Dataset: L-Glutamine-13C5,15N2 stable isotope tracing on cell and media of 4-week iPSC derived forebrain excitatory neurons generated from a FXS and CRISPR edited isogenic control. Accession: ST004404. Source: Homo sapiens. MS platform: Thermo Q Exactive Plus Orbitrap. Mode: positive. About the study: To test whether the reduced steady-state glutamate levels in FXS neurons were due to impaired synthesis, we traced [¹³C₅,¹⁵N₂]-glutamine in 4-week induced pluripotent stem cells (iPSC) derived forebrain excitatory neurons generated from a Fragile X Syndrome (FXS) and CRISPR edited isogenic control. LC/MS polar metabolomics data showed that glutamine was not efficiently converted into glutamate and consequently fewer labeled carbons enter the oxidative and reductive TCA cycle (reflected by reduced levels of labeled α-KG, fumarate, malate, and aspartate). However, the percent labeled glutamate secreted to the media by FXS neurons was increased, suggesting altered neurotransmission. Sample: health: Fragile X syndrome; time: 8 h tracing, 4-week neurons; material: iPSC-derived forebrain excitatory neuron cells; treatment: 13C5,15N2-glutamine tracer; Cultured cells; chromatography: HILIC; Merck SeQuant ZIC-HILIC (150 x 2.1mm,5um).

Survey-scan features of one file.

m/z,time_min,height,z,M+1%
187.945,13.54,4.3e4,-,-
178.098,13.54,4.2e4,-,-
163.087,13.54,4.2e4,-,-
136.112,13.54,4.0e4,-,-
96.056,13.57,6.7e4,-,-
134.072,13.57,6.4e4,-,-
237.196,13.57,5.4e4,-,-
182.118,13.57,5.0e4,-,-
168.113,13.57,4.7e4,-,-
300.645,13.57,4.7e4,-,-
192.102,13.57,4.4e4,-,-
147.085,13.57,4.4e4,-,-
228.123,13.57,3.7e4,-,-
164.093,13.59,5.7e4,-,-
105.070,13.59,5.3e4,-,-
160.965,13.59,5.2e4,-,-
183.102,13.59,4.2e4,-,-
139.123,13.62,8.9e5,-,-
94.046,13.62,8.2e4,-,-
189.123,13.62,5.5e4,-,-
179.118,13.62,4.5e4,-,-
209.154,13.62,4.3e4,-,-
150.066,13.64,4.9e4,-,-
117.091,13.64,4.9e4,-,-
211.108,13.64,4.5e4,-,-
75.064,13.64,4.1e4,-,-
114.104,13.66,4.7e4,-,-
127.087,13.69,6.4e5,-,-
157.080,13.69,5.2e4,-,-
123.081,13.69,4.6e4,-,-
284.927,13.69,4.3e4,-,-
297.242,13.69,4.2e4,-,-
128.082,13.71,2.4e5,-,-
160.901,13.71,6.2e4,-,-
150.103,13.71,6.1e4,-,-
126.103,13.71,5.7e4,-,-
400.244,13.71,5.5e4,-,-
142.098,13.71,5.3e4,-,-
290.269,13.71,5.2e4,-,-
183.149,13.71,4.2e4,-,-
83.061,13.74,7.5e5,-,-
125.038,13.74,3.0e5,-,-
168.069,13.74,5.8e4,-,-
121.076,13.74,5.6e4,-,-
144.077,13.74,5.5e4,-,-
238.180,13.74,5.3e4,-,-
389.345,13.74,4.6e4,-,-
185.129,13.74,4.4e4,-,-
184.108,13.74,4.1e4,-,-
221.023,13.76,5.8e4,-,-
200.165,13.76,5.8e4,-,-
123.067,13.76,5.8e4,-,-
132.115,13.76,4.1e4,-,-
150.027,13.78,5.6e4,-,-
316.140,13.78,4.7e4,-,-
188.092,13.78,4.7e4,-,-
232.169,13.78,4.6e4,-,-
71.069,13.78,3.9e4,-,-
164.921,13.78,3.9e4,-,-
429.278,13.78,3.6e4,-,-
131.090,13.78,3.5e4,-,-
191.180,13.81,5.6e4,-,-
313.176,13.81,4.7e4,-,-
231.134,13.81,3.5e4,-,-
266.079,13.83,5.1e4,-,-
438.841,13.83,3.7e4,-,-
126.074,13.86,4.6e4,-,-
112.059,13.86,3.3e4,-,-
139.123,13.88,9.1e5,-,-
166.065,13.88,2.0e5,-,-
150.074,13.88,4.8e4,-,-
86.097,13.91,7.7e5,-,-
122.060,13.91,4.5e4,-,-
133.101,13.91,4.0e4,-,-
145.170,13.91,4.0e4,-,-
203.184,13.91,3.6e4,-,-
218.955,13.91,3.5e4,-,-
147.085,13.91,3.5e4,-,-
105.103,13.93,5.4e4,-,-
195.138,13.93,5.3e4,-,-
237.196,13.93,5.2e4,-,-
163.087,13.93,5.0e4,-,-
272.186,13.93,4.9e4,-,-
149.096,13.93,4.6e4,-,-
192.138,13.93,4.3e4,-,-
180.138,13.95,4.5e4,-,-
194.154,13.95,4.4e4,-,-
220.925,13.95,4.2e4,-,-
358.233,13.95,3.9e4,-,-
220.920,13.95,3.5e4,-,-
145.108,13.98,2.5e5,-,-
175.114,13.98,7.3e4,-,-
279.101,13.98,6.1e4,-,-
212.033,14.00,6.1e4,-,-
203.007,14.00,4.7e4,-,-
140.021,14.00,4.5e4,-,-
213.094,14.00,4.3e4,-,-
180.087,14.03,1.1e5,-,-
314.269,14.03,6.4e4,-,-
351.937,14.03,4.9e4,-,-
197.092,14.03,4.6e4,-,-
256.984,14.03,4.3e4,-,-
134.081,14.03,3.8e4,-,-
127.123,14.05,6.1e4,-,-
176.092,14.05,4.3e4,-,-
365.207,14.05,4.1e4,-,-
223.955,14.05,4.1e4,-,-
331.147,14.07,5.8e4,-,-
221.074,14.07,3.7e4,-,-
127.058,14.10,4.3e4,-,-
198.001,14.10,3.8e4,-,-
284.927,14.10,3.4e4,-,-
232.170,14.12,5.0e4,-,-
119.061,14.12,4.2e4,-,-
168.113,14.15,5.8e4,-,-
162.113,14.15,5.5e4,-,-
184.920,14.15,4.6e4,-,-
368.186,14.15,4.5e4,-,-
133.086,14.15,3.7e4,-,-
126.074,14.15,3.6e4,-,-
365.105,14.17,1.3e5,-,-
87.100,14.17,7.5e4,-,-
84.064,14.17,4.5e4,-,-
230.175,14.17,4.1e4,-,-
202.918,14.20,8.3e4,-,-
182.093,14.20,4.6e4,-,-
105.070,14.20,4.2e4,-,-
178.097,14.22,4.7e4,-,-
438.841,14.22,4.3e4,-,-
183.149,14.22,3.8e4,-,-
117.091,14.24,4.9e4,-,-
112.040,14.24,4.9e4,-,-
184.108,14.24,4.4e4,-,-
164.092,14.24,4.4e4,-,-
120.102,14.24,4.2e4,-,-
192.102,14.27,4.9e4,-,-
228.171,14.27,4.0e4,-,-
142.142,14.27,3.6e4,-,-
96.056,14.29,5.7e4,-,-
124.004,14.29,5.3e4,-,-
238.180,14.29,4.8e4,-,-
155.982,14.29,4.1e4,-,-
107.086,14.29,4.1e4,-,-
234.149,14.29,3.8e4,-,-
127.087,14.32,5.5e5,-,-
195.974,14.32,8.2e4,-,-
214.144,14.32,5.7e4,-,-
529.235,14.32,5.0e4,-,-
173.117,14.32,4.9e4,-,-
122.970,14.32,4.8e4,-,-
226.180,14.32,4.7e4,-,-
215.158,14.32,4.7e4,-,-
150.074,14.32,4.0e4,-,-
251.174,14.34,6.9e4,-,-
105.034,14.34,5.0e4,-,-
316.140,14.34,4.5e4,-,-
97.065,14.34,3.9e4,-,-
244.934,14.34,3.8e4,-,-
367.182,14.37,2.3e5,-,-
313.176,14.37,5.5e4,-,-
251.146,14.37,5.3e4,-,-
182.024,14.39,5.3e4,-,-
187.945,14.39,5.2e4,-,-
221.017,14.39,5.2e4,-,-
274.057,14.39,4.4e4,-,-
254.175,14.39,3.5e4,-,-
112.040,14.39,3.5e4,-,-
132.150,14.39,3.4e4,-,-
260.072,14.41,6.0e4,-,-
145.934,14.41,5.7e4,-,-
290.269,14.41,5.0e4,-,-
235.180,14.41,5.0e4,-,-
311.269,14.41,4.8e4,-,-
126.078,14.41,4.2e4,-,-
240.143,14.41,3.9e4,-,-
172.146,14.41,3.8e4,-,-
135.081,14.41,3.8e4,-,-
178.108,14.41,3.6e4,-,-
96.081,14.44,8.9e5,-,-
139.098,14.44,7.9e4,-,-
182.093,14.46,5.2e4,-,-
179.118,14.46,5.1e4,-,-
221.074,14.46,4.9e4,-,-
142.098,14.46,4.9e4,-,-
212.164,14.46,4.7e4,-,-
174.149,14.46,4.7e4,-,-
196.126,14.46,4.4e4,-,-
84.064,14.46,3.7e4,-,-
134.072,14.49,6.5e4,-,-
203.007,14.49,4.8e4,-,-
115.076,14.49,4.4e4,-,-
230.175,14.49,3.3e4,-,-
198.001,14.51,4.7e4,-,-
168.113,14.51,4.5e4,-,-
105.074,14.51,3.5e4,-,-
252.158,14.53,7.3e4,-,-
121.076,14.53,5.4e4,-,-
258.243,14.53,4.3e4,-,-
238.180,14.53,4.1e4,-,-
198.124,14.56,8.0e4,-,-
